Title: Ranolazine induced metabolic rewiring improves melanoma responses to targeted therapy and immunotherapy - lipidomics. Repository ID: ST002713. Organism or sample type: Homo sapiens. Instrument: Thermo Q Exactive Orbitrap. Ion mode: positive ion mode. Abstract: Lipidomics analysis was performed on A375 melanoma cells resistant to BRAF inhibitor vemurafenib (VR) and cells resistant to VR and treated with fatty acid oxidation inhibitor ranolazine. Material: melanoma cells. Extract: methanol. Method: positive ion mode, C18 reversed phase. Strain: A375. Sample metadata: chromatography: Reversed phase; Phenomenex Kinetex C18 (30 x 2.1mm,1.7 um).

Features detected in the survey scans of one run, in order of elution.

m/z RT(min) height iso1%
782.6026 2.90 6.8e5 40
768.5529 2.92 4.2e7 47
746.6049 2.92 1.5e7 48
794.5673 2.92 8.7e6 53
800.6151 2.92 6.4e6 51
744.5891 2.92 5.8e6 49
764.5578 2.92 1.9e6 44
676.5273 2.92 1.9e6 44
818.6034 2.92 1.4e6 59
627.5343 2.92 1.0e6 48
804.6579 2.92 7.8e5 56
850.6317 2.92 6.5e5 65
858.6661 2.92 4.9e5 43
762.5980 2.94 8.8e7 42
776.5581 2.94 8.2e6 49
838.6301 2.94 6.8e6 49
702.5428 2.94 6.7e6 47
794.6042 2.94 6.7e6 53
820.6518 2.94 4.0e6 51
759.6359 2.94 2.2e6 56
820.6192 2.94 1.9e6 54
184.0732 2.94 1.8e6 -
770.6041 2.94 1.5e6 47
732.5868 2.94 1.0e6 53
773.6241 2.94 9.6e5 -
944.7028 2.94 6.0e5 63
879.7122 2.94 4.6e5 57
1497.1679 2.94 4.1e5 -
788.6143 2.96 6.0e7 48
752.5586 2.96 1.6e7 49
785.6520 2.96 4.2e6 45
846.6678 2.96 3.8e6 51
864.6472 2.96 2.7e6 55
728.5586 2.96 1.9e6 50
970.7181 2.96 8.6e5 77
826.6305 2.96 7.7e5 40
758.6030 2.96 5.9e5 -
852.6538 2.96 4.6e5 52
905.7295 2.96 4.0e5 54
811.6671 2.98 8.5e6 50
778.5736 2.98 8.0e6 47
814.6309 2.98 7.1e6 52
537.5353 2.98 6.9e6 38
595.5884 2.98 3.4e6 40
958.7193 2.98 5.8e5 56
872.6843 2.98 5.3e5 55
1108.7719 2.98 5.1e5 72
796.5837 3.00 4.7e6 47
799.6683 3.00 4.5e6 50
776.6136 3.00 3.8e6 42
1134.7871 3.00 1.5e6 70
605.5493 3.00 8.8e5 -
660.5781 3.00 4.8e5 -
946.7187 3.03 4.2e6 55
748.6200 3.03 3.9e6 45
802.6306 3.03 2.2e6 54
772.6208 3.03 1.6e6 -
840.6438 3.03 1.5e6 56
822.6357 3.03 1.0e6 60
584.5252 3.03 9.5e5 33
808.6650 3.03 7.3e5 -
828.6468 3.03 6.8e5 -
566.5509 3.03 6.3e5 -
548.5403 3.03 5.7e5 -
954.7236 3.03 5.5e5 65
658.5407 3.03 4.5e5 38
928.7068 3.03 3.9e5 41
721.5070 3.05 1.3e7 48
787.6677 3.05 1.2e7 50
663.4538 3.05 1.1e7 47
972.7344 3.05 6.2e6 59
780.5894 3.05 2.8e6 47
680.4804 3.05 2.6e6 47
704.5571 3.05 1.9e6 44
866.6636 3.05 1.5e6 53
780.5652 3.05 1.5e6 57
796.6654 3.05 5.4e5 -
634.5406 3.05 5.3e5 54
804.5891 3.05 4.7e5 50
775.6403 3.05 4.1e5 -
813.6839 3.07 2.9e7 52
816.6461 3.07 2.5e6 42
730.5741 3.07 2.1e6 50
791.6322 3.07 1.9e6 -
764.5734 3.07 1.8e6 55
610.5409 3.07 1.4e6 49
660.5556 3.07 9.5e5 50
806.6052 3.07 8.5e5 45
824.6519 3.07 7.7e5 44
892.6795 3.07 5.9e5 57
565.5670 3.09 9.9e6 39
623.6201 3.09 5.8e6 40
784.6661 3.09 4.4e6 -
652.6722 3.09 1.5e6 45
1136.8024 3.09 1.4e6 68
960.7341 3.09 1.1e6 56
842.6636 3.09 1.0e6 52
766.6546 3.09 9.8e5 48
636.5566 3.09 8.2e5 51
839.6990 3.09 5.2e5 -
682.6826 3.09 4.5e5 -
666.6875 3.09 4.5e5 45
850.6690 3.09 4.0e5 -
686.5722 3.09 3.9e5 47
810.6818 3.11 5.9e6 -
586.5411 3.11 3.9e6 39
801.6844 3.11 3.2e6 53
688.6094 3.11 1.1e6 41
827.7005 3.11 1.1e6 57
653.5711 3.11 5.4e5 41
264.2682 3.11 4.6e5 19
974.7498 3.13 5.6e6 61
551.5039 3.13 4.4e6 38
612.5568 3.13 3.9e6 42
776.6530 3.13 1.1e6 49
339.2896 3.13 9.5e5 27
815.6989 3.15 1.4e7 50
662.5722 3.15 4.0e6 47
638.5723 3.15 2.7e6 43
646.6138 3.15 1.4e6 46
798.6820 3.15 1.2e6 -
841.7154 3.15 6.5e5 64
688.5872 3.15 6.2e5 44
628.6038 3.15 6.2e5 59
620.5981 3.15 4.4e5 -
808.6215 3.15 4.2e5 43
870.6944 3.17 5.6e5 53
626.5718 3.17 5.4e5 38
852.6843 3.17 5.1e5 52
834.6793 3.17 4.4e5 -
1416.9918 3.17 4.4e5 -
812.6982 3.19 7.9e6 -
794.6867 3.19 1.6e6 60
593.5988 3.19 1.6e6 -
599.5042 3.19 7.9e5 41
573.4885 3.19 7.0e5 40
1443.0069 3.19 7.0e5 99
828.6477 3.19 5.5e5 56
634.6143 3.19 5.1e5 -
716.6421 3.19 4.8e5 42
829.7171 3.19 4.7e5 -
579.5352 3.21 1.9e7 40
614.5724 3.21 1.5e7 41
313.2739 3.21 3.3e6 21
640.5882 3.21 2.0e6 46
622.6139 3.21 1.6e6 -
604.6034 3.21 1.2e6 35
1469.0222 3.21 6.4e5 -
1419.0063 3.21 4.7e5 75
648.6295 3.24 4.6e6 46
601.5199 3.24 2.7e6 41
630.6190 3.24 2.6e6 47
1471.0372 3.24 1.2e6 84
1445.0212 3.24 1.0e6 82
706.6826 3.24 5.8e5 -
1454.0088 3.24 4.6e5 96
805.6875 3.24 4.2e5 38
1427.9928 3.24 3.9e5 90
575.5044 3.26 1.8e6 37
549.4887 3.26 1.1e6 38
1421.0228 3.26 1.0e6 83
636.6299 3.26 7.2e5 51
830.6636 3.26 6.0e5 44
1403.9965 3.26 4.6e5 78
618.6191 3.26 4.4e5 46
341.3054 3.28 5.7e6 22
647.5592 3.28 5.7e5 -
563.5044 3.28 5.4e5 38
1397.0203 3.28 4.1e5 76
607.5666 3.30 1.6e7 43
642.6038 3.30 1.5e7 44
577.5199 3.30 1.2e7 42
650.6451 3.30 5.2e6 49
603.5356 3.30 4.9e6 41
1423.0384 3.30 4.2e6 87
1449.0540 3.30 3.5e6 83
632.6348 3.30 3.3e6 49
1406.0118 3.30 1.8e6 88
1432.0270 3.30 1.5e6 90
708.6984 3.30 8.5e5 -
1475.0684 3.32 8.3e5 86
591.5359 3.32 5.2e5 46
1437.0528 3.32 4.8e5 79
605.5509 3.34 1.8e6 44
670.6351 3.37 4.4e5 -
635.5979 3.37 4.3e5 47
383.3310 3.39 4.8e5 28
367.3364 3.41 2.1e6 30
966.7554 3.45 4.4e5 68
942.7546 3.47 1.6e6 68
916.7394 3.47 5.4e5 69
992.7708 3.47 5.3e5 72
1018.7859 3.47 5.1e5 66
866.7242 3.47 5.1e5 65
868.7387 3.50 3.7e6 62
918.7544 3.50 3.0e6 67
968.7701 3.50 2.7e6 67
994.7854 3.50 2.1e6 70
880.7158 3.50 2.1e6 65
892.7390 3.50 1.3e6 65
